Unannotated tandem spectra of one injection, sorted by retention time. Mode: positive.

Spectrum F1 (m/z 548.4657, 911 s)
219.1621[260]
270.2508[999]
305.1463[123]
492.3596[99]

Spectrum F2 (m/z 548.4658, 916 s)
219.1740[107]
270.2787[266]
305.2106[25]
492.4048[8]
548.4666[999]

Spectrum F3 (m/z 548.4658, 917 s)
219.1580[245]
270.2603[999]
305.1667[112]
492.3909[94]
530.4926[44]

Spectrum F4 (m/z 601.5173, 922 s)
135.0677[182]
149.1042[164]
161.2056[116]
163.1949[199]
175.1324[155]
177.1579[135]
189.2402[104]
245.3021[211]
247.2187[219]
263.2349[834]
265.2202[999]
319.2583[908]
321.2576[213]
345.2733[154]
527.4262[351]
545.5059[147]
583.4318[102]
601.5101[628]

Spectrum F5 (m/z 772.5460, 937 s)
184.0201[999]
654.5071[43]
669.4547[38]
698.5909[72]
712.5734[41]
713.4394[142]
714.4008[101]
734.5511[53]
736.5425[39]
753.5864[32]
754.5234[273]
755.6051[140]

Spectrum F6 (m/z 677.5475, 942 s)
184.0731[999]
185.0766[273]
186.0773[114]

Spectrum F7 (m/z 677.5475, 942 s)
184.0475[999]
185.0408[213]
186.0651[31]
658.5743[116]
659.5551[39]

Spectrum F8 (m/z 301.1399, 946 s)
171.0074[170]
177.1694[408]
180.1242[226]
189.2232[208]
202.2189[154]
227.2292[208]
228.9130[277]
231.1822[202]
233.2502[166]
240.2209[479]
241.0597[174]
245.0974[850]
259.2703[506]
272.2520[222]
273.3175[257]
282.2779[786]
283.1772[999]
284.1151[254]

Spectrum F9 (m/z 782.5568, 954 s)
184.0556[999]
185.0123[234]
186.0154[85]
697.5472[211]

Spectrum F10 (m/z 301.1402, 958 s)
106.0088[221]
133.0587[244]
153.8714[189]
171.0761[421]
184.0383[119]
187.1697[288]
213.1437[252]
227.1574[152]
238.2287[258]
240.2798[810]
241.1624[795]
243.1656[698]
245.0519[999]
255.2373[360]
260.0306[178]
266.3027[129]
269.1197[214]
283.3521[673]

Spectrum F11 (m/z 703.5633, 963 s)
184.0779[999]
184.9648[194]
185.9794[32]
684.4925[134]
685.4904[43]

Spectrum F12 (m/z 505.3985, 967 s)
201.1874[62]
311.3596[47]
313.3346[82]
325.2766[45]
382.8972[52]
444.2380[92]
445.3080[119]
446.2250[97]
447.3384[188]
459.4521[50]
460.1198[60]
473.3952[88]
475.1889[51]
486.5914[123]
487.4360[934]
488.2467[145]
497.0800[999]
505.3981[470]

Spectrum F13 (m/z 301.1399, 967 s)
81.0730[53]
169.1062[90]
171.0382[249]
173.1923[251]
179.1932[82]
227.2052[189]
240.2573[272]
241.0409[192]
242.1847[70]
245.1625[708]
254.2297[252]
255.2644[85]
265.2511[99]
271.1801[338]
272.7382[144]
274.1174[99]
282.2404[149]
283.3458[999]

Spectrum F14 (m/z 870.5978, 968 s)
184.0288[999]
584.4645[45]
723.6292[88]
810.5518[149]
811.5773[70]

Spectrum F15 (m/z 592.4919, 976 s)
265.1347[77]
298.3243[999]
298.9409[43]
536.4067[226]
574.4945[138]

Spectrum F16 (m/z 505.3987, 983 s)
198.2273[60]
329.1136[125]
370.8362[93]
392.0273[53]
393.1172[229]
420.8244[63]
423.3131[65]
429.3650[58]
444.8542[179]
447.0564[195]
448.4514[55]
455.3522[55]
459.2226[109]
460.9510[140]
487.1934[999]
488.2972[190]
495.7686[64]
497.0197[944]

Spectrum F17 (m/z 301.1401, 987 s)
171.0395[206]
191.2360[80]
203.1873[86]
214.1526[91]
225.1021[62]
228.8992[71]
233.0056[179]
240.0977[185]
240.9439[332]
242.0356[285]
245.1259[999]
254.9391[121]
259.1458[175]
259.9960[313]
264.2326[103]
282.2075[93]
283.0888[437]
284.1367[218]

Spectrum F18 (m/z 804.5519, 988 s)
184.0292[999]
221.9122[69]
576.2241[35]
620.4423[87]
621.4740[65]
703.4373[91]
743.4641[52]
744.4464[422]
745.4339[432]

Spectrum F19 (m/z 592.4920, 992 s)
265.1770[70]
298.3141[999]
535.5202[116]
536.4539[965]
537.4130[31]
564.5218[43]
574.4809[207]

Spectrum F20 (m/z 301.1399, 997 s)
131.0508[129]
136.9175[82]
139.1623[63]
171.0824[64]
189.2303[126]
191.1449[105]
240.2770[370]
242.1096[168]
243.0694[259]
245.1223[999]
254.9835[106]
259.1638[143]
277.9909[79]
282.3119[293]
283.2289[550]
284.2296[257]
285.0245[57]
296.0876[69]

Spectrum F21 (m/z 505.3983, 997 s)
254.2805[104]
265.2357[60]
281.1278[45]
293.0498[45]
309.1327[62]
315.1249[55]
329.2258[78]
385.3420[87]
417.3539[48]
445.2061[145]
447.2615[99]
461.5471[120]
463.7326[75]
469.4286[101]
486.4627[82]
487.3906[599]
488.3635[121]
496.8387[999]

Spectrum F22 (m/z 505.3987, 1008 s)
277.3342[74]
369.3610[34]
429.3800[59]
445.2529[81]
446.3534[43]
447.3095[53]
459.2316[70]
460.3053[47]
461.0728[60]
462.1866[42]
463.2251[50]
470.0572[74]
473.4486[38]
486.8397[268]
487.5657[317]
488.4271[157]
490.1511[37]
496.9388[999]

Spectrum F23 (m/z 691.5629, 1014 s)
124.9996[32]
184.0731[999]
185.0766[267]
186.0773[108]

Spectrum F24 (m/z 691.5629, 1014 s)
184.0188[999]
185.0312[193]
672.5530[125]
673.5629[36]

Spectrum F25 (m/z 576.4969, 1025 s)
219.1112[162]
298.2534[999]
298.8615[37]
305.1252[68]
520.3784[81]

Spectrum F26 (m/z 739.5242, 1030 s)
184.0836[690]
597.6008[127]
598.5087[999]
599.5824[36]
663.8558[35]
678.5624[93]
679.5447[655]
680.6147[350]
681.5220[458]
721.6790[214]
722.6818[73]

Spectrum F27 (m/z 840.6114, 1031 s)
184.0439[166]
502.4694[37]
524.3780[60]
529.7526[41]
546.4862[52]
603.6250[116]
627.6160[231]
643.5442[85]
644.6331[42]
657.4348[166]
698.0834[39]
777.5911[54]
780.5999[264]
781.4972[999]
782.6214[136]
802.5737[205]
804.5772[59]
840.6075[82]

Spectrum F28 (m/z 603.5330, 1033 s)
135.0553[100]
147.1612[117]
149.1037[117]
161.0867[96]
163.1199[157]
175.1306[187]
177.1856[117]
189.1904[113]
245.1918[233]
249.1900[173]
263.1885[999]
267.2188[483]
301.2635[99]
319.2446[984]
341.3288[104]
529.4938[292]
547.5145[150]
603.5248[711]

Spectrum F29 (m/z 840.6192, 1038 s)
104.1059[56]
146.9821[123]
184.0729[999]
275.9687[83]
277.9646[52]
298.1741[43]
321.2067[163]
366.7418[42]
383.3727[45]
496.2115[40]
502.3282[464]
503.3396[54]
546.4517[418]
621.7250[45]
622.4916[64]
657.4998[121]
665.5015[50]
686.4191[50]

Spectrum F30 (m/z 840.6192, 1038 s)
502.2560[90]
546.4178[274]
657.4567[156]
780.5446[74]
781.4927[240]
782.5225[999]
804.4946[155]
805.5981[94]

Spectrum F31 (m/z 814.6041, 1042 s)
104.1061[33]
124.9992[51]
184.0731[999]
443.2520[45]
502.3280[223]
503.3340[86]
504.3445[61]
524.3170[49]
623.5034[37]
631.5325[54]
673.5056[32]
796.5797[72]

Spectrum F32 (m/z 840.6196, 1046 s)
104.1064[90]
110.9155[61]
146.9816[185]
184.0730[999]
269.9540[72]
296.8923[53]
425.3705[53]
502.3302[323]
546.4567[95]
554.0464[67]
560.1733[70]
578.5272[66]

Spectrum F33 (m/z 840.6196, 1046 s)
184.1139[44]
502.3913[162]
546.4663[46]
655.5936[41]
657.5023[138]
780.4263[50]
781.4026[290]
782.5342[999]
804.4938[288]
805.5027[136]
808.6249[125]
822.5731[47]

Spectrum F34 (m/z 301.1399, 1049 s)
137.0858[165]
151.1683[93]
154.0502[99]
164.0354[162]
171.0640[207]
171.9902[149]
178.1526[142]
187.0136[104]
188.8214[164]
213.2117[146]
240.2640[750]
241.1807[99]
245.0255[923]
249.2668[117]
272.2737[244]
282.3185[631]
283.2246[999]
284.0147[102]

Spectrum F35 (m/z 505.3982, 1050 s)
256.2801[47]
266.3255[185]
370.9316[50]
372.2107[53]
385.3499[46]
392.7350[75]
411.1545[44]
428.9869[81]
440.2061[53]
445.4631[220]
447.3688[117]
463.5499[64]
469.4912[104]
486.5766[120]
487.4534[555]
488.4766[107]
496.8884[999]
497.5331[311]

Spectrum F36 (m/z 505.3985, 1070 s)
221.1189[105]
222.9147[45]
238.1709[48]
248.2837[62]
266.2764[54]
283.0831[81]
362.1823[87]
381.3871[46]
388.1612[56]
428.4300[41]
431.4496[51]
445.3532[126]
447.4799[70]
487.4681[471]
488.4315[133]
496.8278[999]
497.4823[270]
498.1117[42]

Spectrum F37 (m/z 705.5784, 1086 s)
184.0746[999]
184.9927[193]
686.5419[130]
687.5356[30]

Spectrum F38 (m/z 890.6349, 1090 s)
550.3528[38]
707.5386[38]
754.6166[75]
805.6839[240]
828.7096[30]
830.6775[242]
831.5757[148]
832.6724[999]
854.7305[80]
871.7216[36]
872.9141[41]

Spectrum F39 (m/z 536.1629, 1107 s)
147.0656[210]
149.0447[326]
221.0842[128]
223.0635[94]
281.0509[999]
299.0616[400]
326.9658[146]
341.0175[163]
344.9763[102]
359.0282[65]
415.0366[435]

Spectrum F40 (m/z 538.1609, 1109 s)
281.0329[101]
282.0524[60]
283.0573[128]
504.1426[63]
505.1082[452]
520.1562[143]
521.1493[999]

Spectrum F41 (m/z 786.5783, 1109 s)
124.9995[38]
184.0732[999]
185.0767[419]
186.0775[415]
187.0810[95]
645.4841[50]

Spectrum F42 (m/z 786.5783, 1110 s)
184.0386[999]
185.0604[510]
186.0052[487]
187.0162[106]
645.5396[277]
663.6263[34]
743.4804[359]

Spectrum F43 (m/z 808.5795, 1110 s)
183.9844[999]
623.4789[37]
624.4442[96]
747.5264[137]
748.4374[650]

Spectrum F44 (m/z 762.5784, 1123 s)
124.9996[37]
184.0733[999]
185.0767[402]
186.0775[359]
187.0811[69]

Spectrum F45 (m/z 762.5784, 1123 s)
184.0255[999]
185.0128[454]
186.0245[448]
187.0275[84]

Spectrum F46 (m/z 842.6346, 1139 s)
146.9816[340]
184.0731[815]
513.2327[35]
637.5185[180]
659.5006[999]
783.4897[116]

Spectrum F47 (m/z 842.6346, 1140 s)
659.4644[138]
783.4805[999]
784.5643[551]

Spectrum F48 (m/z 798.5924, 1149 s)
184.0281[999]
185.0295[198]
186.0253[63]
674.5219[38]
739.5502[50]

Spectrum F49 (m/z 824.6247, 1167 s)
184.0049[321]
185.0492[47]
185.9998[33]
198.2197[48]
462.3693[36]
492.3876[32]
526.3655[44]
544.3668[158]
546.4635[46]
641.4727[112]
683.2000[42]
764.7865[146]
765.4924[999]
766.5385[787]
788.5437[45]
806.6992[30]
807.5644[30]

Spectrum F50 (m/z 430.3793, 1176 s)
136.0562[44]
163.1447[82]
164.0523[560]
165.0686[999]
166.0704[97]
177.1018[36]
191.1255[37]
205.0937[593]
219.1040[70]
387.3051[159]
401.3597[85]
402.3546[45]
411.3226[84]
412.4086[61]

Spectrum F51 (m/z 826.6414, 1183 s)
184.0198[682]
462.4462[86]
463.3136[65]
464.4129[83]
546.3707[72]
643.5508[146]
647.5298[51]
715.1842[47]
728.3877[51]
765.5778[59]
766.6437[64]
767.5042[999]
768.6229[469]
783.4680[46]
790.7260[106]
791.5583[82]
794.5195[128]
808.5149[187]

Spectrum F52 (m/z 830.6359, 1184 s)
104.1068[39]
146.9815[263]
184.0731[999]
185.0768[67]
193.0081[31]
445.2683[105]
504.3471[31]
625.5129[47]
646.5504[72]
647.4351[524]
647.5659[473]
771.5556[84]

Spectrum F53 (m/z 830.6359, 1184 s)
184.0847[53]
504.4336[79]
647.4286[346]
707.5136[62]
770.7700[122]
771.5245[999]
772.6686[263]
794.6257[42]

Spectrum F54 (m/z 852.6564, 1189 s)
184.0475[327]
464.3564[59]
490.3491[169]
491.3839[40]
538.4218[32]
584.4073[31]
667.5987[32]
669.4631[204]
681.6320[31]
711.6134[106]
793.5078[999]
794.6937[936]
795.9801[45]
814.5717[35]
816.7128[150]
817.6136[196]
833.7312[49]
834.7023[109]

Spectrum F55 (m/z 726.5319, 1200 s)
361.2750[271]
362.2660[355]
363.3154[108]
364.2818[999]
365.2471[988]
366.2245[227]
601.5410[32]
707.5062[439]
708.5394[182]

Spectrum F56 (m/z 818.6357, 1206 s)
184.0348[324]
758.6089[70]
759.6188[186]
760.6288[999]

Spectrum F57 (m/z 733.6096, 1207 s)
184.1248[999]
185.0584[173]
714.6618[147]
715.6182[34]

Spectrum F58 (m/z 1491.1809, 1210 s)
731.5669[540]
745.5356[31]
760.5454[876]
774.5430[89]
943.5649[999]

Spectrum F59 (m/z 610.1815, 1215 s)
147.0655[92]
149.0447[139]
221.0842[388]
239.0949[72]
266.9988[215]
281.0510[276]
285.0094[206]
299.0616[115]
326.9657[52]
344.9766[32]
355.0698[999]
400.9843[195]
415.0365[108]
418.9946[35]

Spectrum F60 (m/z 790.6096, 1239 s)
124.9996[41]
184.0732[999]
185.0767[418]
186.0775[454]
187.0812[89]

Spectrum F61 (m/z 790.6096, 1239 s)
184.0708[999]
185.0536[434]
186.0483[478]
187.0211[107]

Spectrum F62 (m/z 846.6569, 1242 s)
184.0012[999]
562.4288[33]
663.5807[53]
786.4799[35]
787.4896[166]
788.6904[362]
808.4933[345]
809.5501[46]

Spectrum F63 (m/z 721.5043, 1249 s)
184.0155[424]
185.1657[75]
280.3195[61]
581.5883[93]
597.6836[53]
598.6950[30]
607.5107[123]
625.5782[32]
661.5280[45]
663.4867[999]
664.5468[195]
705.3718[186]
706.5099[42]

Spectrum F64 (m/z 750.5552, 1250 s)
106.9405[54]
146.9813[145]
149.9651[68]
184.0733[999]
185.0774[258]
186.0779[85]
238.8855[59]
353.9642[62]
361.2750[96]
387.2892[160]
445.1982[58]
495.2346[124]
496.2793[61]
497.2631[74]
499.3672[56]
719.4484[62]
745.0822[59]

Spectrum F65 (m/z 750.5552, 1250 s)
184.0522[900]
185.0546[229]
359.3064[270]
361.3131[128]
364.3534[999]
365.2991[52]
387.3963[372]
390.2552[807]
392.2568[950]
392.9243[52]
609.5244[308]
625.5436[575]
626.5903[645]
663.4698[512]
664.5681[93]
706.5878[74]
707.5876[69]
732.5037[315]

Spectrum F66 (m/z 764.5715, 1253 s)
184.0538[50]
361.2638[272]
378.2779[363]
379.2920[76]
387.3076[109]
404.3920[999]
479.1935[42]
608.4460[33]
609.4402[42]
623.4861[115]
663.4916[170]
746.6323[190]

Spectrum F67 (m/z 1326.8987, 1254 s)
327.1676[36]
383.2399[38]
439.2123[134]
440.2828[49]
495.2301[423]
496.1821[230]
496.8589[33]
551.2560[212]
552.4278[207]
607.2985[528]
608.4310[254]
663.3904[999]
664.4156[973]

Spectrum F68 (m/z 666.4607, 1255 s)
440.2096[65]
441.2098[136]
442.2110[89]
496.2692[337]
497.2718[999]
498.2746[961]
552.3317[104]
553.3349[559]
554.3376[899]
609.3965[100]
610.4001[300]
666.4622[44]

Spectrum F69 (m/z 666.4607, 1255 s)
553.3154[111]
554.3118[145]
608.5305[50]
609.4228[411]
610.3179[999]

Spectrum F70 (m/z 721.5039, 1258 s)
184.1569[999]
185.0141[274]
186.1808[179]
480.1140[110]
481.3157[288]
578.9926[67]
580.5718[60]
596.7810[75]
597.4481[32]
663.5376[56]

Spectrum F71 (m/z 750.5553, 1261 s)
184.1135[86]
359.3146[50]
361.4093[52]
364.3125[61]
387.4074[33]
390.2885[999]
392.3990[117]
609.5071[83]
625.5477[83]
626.5853[86]
663.5030[194]
664.5928[67]
707.5709[43]
732.5974[68]

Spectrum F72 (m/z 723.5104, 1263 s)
184.0731[999]
185.0764[236]
186.0774[188]
193.9253[36]
212.9005[30]
307.0976[35]
327.0587[40]
415.7934[32]
551.3181[114]
552.3176[45]
600.5828[32]
607.5618[35]
614.5167[30]
668.6971[35]
683.7101[35]
690.7811[38]
703.4242[31]

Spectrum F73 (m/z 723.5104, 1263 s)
184.0258[624]
185.1427[118]
186.1307[67]
598.6766[53]
599.5697[47]
603.5526[49]
625.5008[999]
663.4114[430]
664.6035[321]
704.7646[37]
705.5207[60]
706.5058[128]

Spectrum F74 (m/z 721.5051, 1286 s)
184.0403[999]
185.0100[136]
597.5764[56]
661.7672[47]
662.5101[192]
703.8973[65]

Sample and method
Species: Homo sapiens
Study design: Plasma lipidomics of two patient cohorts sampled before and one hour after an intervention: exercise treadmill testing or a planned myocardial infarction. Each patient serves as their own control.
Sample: extract: modified Folch chloroform/methanol; method: LC-MS positive mode, Orbitrap Velos, CSH column; material: plasma
Project: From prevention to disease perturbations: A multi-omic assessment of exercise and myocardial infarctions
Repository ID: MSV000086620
